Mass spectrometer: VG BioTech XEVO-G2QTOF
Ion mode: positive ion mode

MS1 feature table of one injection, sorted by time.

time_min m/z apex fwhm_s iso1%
11.75 821.408 4.2e2 1 -
11.75 760.390 3.9e2 1 -
11.75 171.149 3.3e2 1 -
11.75 781.388 5.7e2 1 -
11.75 508.462 4.6e2 1 -
11.75 760.449 4.6e2 1 -
11.75 788.455 5.7e2 2 -
11.75 684.200 4.1e2 0 -
11.75 739.478 3.7e2 1 -
11.76 848.570 3.6e2 1 -
11.76 720.379 6.2e2 1 -
11.76 695.344 4.6e2 1 -
11.76 853.564 4.3e2 2 -
11.76 407.305 5.3e2 1 -
11.76 464.433 4.3e2 2 -
11.76 85.076 6.0e2 1 -
11.76 761.432 5.7e2 1 -
11.76 608.304 3.5e2 1 -
11.77 407.298 6.7e2 2 -
11.77 101.071 3.6e2 3 -
11.77 608.285 3.3e2 2 -
11.77 765.547 7.2e2 1 -
11.77 259.166 5.2e2 2 -
11.77 680.348 3.3e2 1 -
11.78 787.475 6.8e2 1 -
11.78 501.350 3.9e2 1 -
11.78 88.075 3.3e2 0 -
11.78 766.532 3.1e2 1 -
11.78 765.508 4.2e2 1 -
11.78 679.331 4.7e2 1 -
11.78 280.095 3.9e2 1 -
11.78 234.018 3.3e2 1 -
11.78 585.438 5.4e2 1 -
11.79 400.192 4.0e2 1 -
11.79 196.065 4.0e2 1 -
11.80 606.291 3.6e2 1 -
11.80 585.449 6.3e2 1 -
11.80 759.395 3.4e2 1 -
11.80 144.982 9.1e2 5 -
11.80 407.303 5.7e2 1 -
11.82 259.172 5.6e2 1 -
11.82 785.448 5.3e2 1 -
11.82 608.292 4.6e2 4 -
11.83 361.234 8.2e2 1 -
11.83 185.098 3.7e2 1 -
11.83 362.240 3.5e2 2 -
11.84 607.290 8.7e2 2 -
11.84 419.319 4.8e2 1 -
11.84 196.066 3.7e2 1 -
11.84 259.175 4.2e2 1 -
11.84 400.190 3.7e2 1 -
11.85 85.077 4.4e2 2 -
11.85 457.270 4.1e2 3 -
11.85 101.071 4.4e2 3 -
11.85 400.196 6.8e2 4 -
11.85 196.062 4.6e2 1 -
11.85 785.451 6.6e2 1 -
11.85 102.131 4.1e2 1 -
11.85 606.278 3.7e2 2 -
11.86 259.169 5.5e2 2 -
11.86 607.293 7.4e2 1 -
11.87 407.300 6.6e2 2 -
11.87 606.285 4.6e2 1 -
11.88 400.195 4.7e2 1 -
11.88 85.076 5.1e2 2 -
11.88 407.286 3.8e2 1 -
11.88 607.285 5.8e2 1 -
11.88 785.466 4.9e2 1 39
11.88 259.173 4.4e2 1 -
11.89 196.065 3.7e2 2 -
11.89 607.299 5.4e2 1 -
11.89 419.313 5.8e2 1 -
11.89 234.021 3.9e2 0 -
11.90 102.128 8.9e2 2 -
11.90 607.292 7.0e2 2 -
11.90 196.061 4.3e2 1 -
11.90 419.323 3.6e2 1 -
11.90 400.190 3.7e2 1 -
11.90 236.963 3.4e2 2 -
11.90 400.200 4.2e2 2 -
11.91 407.306 5.2e2 1 -
11.91 607.282 5.2e2 2 -
11.91 259.166 5.9e2 3 22
11.92 259.171 6.4e2 2 -
11.92 419.317 4.2e2 1 -
11.93 400.205 4.0e2 1 -
11.93 407.291 4.2e2 1 -
11.93 171.146 3.7e2 1 -
11.93 188.961 8.8e2 1 -
11.93 399.207 4.0e2 2 -
11.94 259.168 3.5e2 2 -
11.96 303.305 4.5e2 3 -
11.96 228.196 3.2e2 3 -
11.97 196.063 7.4e2 3 -
11.97 88.076 4.6e2 5 -
11.98 607.298 5.8e2 2 -
11.98 234.021 3.8e2 1 -
11.98 407.296 6.9e2 3 -
11.98 101.071 3.6e2 1 -
11.98 234.961 3.5e2 3 -
